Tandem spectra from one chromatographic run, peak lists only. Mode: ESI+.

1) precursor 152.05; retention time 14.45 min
52.981 1
58.066 13
59.074 22
97.010 1
134.061 2
152.048 100

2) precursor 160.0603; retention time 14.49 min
70.066 5
72.082 20
74.061 15
86.061 34
88.040 24
102.056 7
114.056 34
116.072 14
118.968 6
132.066 100
160.061 37

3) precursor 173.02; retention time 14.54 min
98.985 100
114.056 10

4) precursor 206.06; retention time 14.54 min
86.097 14
116.054 7
130.050 4
146.982 100
149.024 19

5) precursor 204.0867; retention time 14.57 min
70.066 9
102.056 4
103.040 5
114.056 21
132.066 2
149.024 9
158.082 38
159.085 2
160.061 3
186.077 2
204.088 100

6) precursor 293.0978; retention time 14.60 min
132.066 25
160.061 100
293.100 30

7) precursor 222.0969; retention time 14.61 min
74.061 4
103.040 5
120.066 2
158.082 10
162.957 2
176.092 52
186.078 13
222.098 100

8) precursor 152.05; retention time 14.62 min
58.066 13
59.074 18
68.979 1
89.061 3
124.040 1
134.060 3
152.048 100

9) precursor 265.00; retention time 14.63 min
130.050 5
223.978 50
241.988 100
248.114 8
256.003 30

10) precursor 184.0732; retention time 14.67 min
60.082 6
86.097 25
125.000 13
184.074 100

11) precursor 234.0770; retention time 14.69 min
112.074 28
144.994 96
216.088 8
234.078 100

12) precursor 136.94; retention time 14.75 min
50.804 66
53.670 63
54.310 80
112.378 100

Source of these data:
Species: Paenibacillus_sp
Acquired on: Q Exactive
Preparation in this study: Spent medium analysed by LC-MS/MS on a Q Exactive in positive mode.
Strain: URHA0014
Material: spent medium
Method: Q Exactive, positive mode, LC-MS/MS
Treatment: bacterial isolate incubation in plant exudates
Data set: Avena isolates exudates uptake
Keywords: Avena, isolates, exudates, uptake
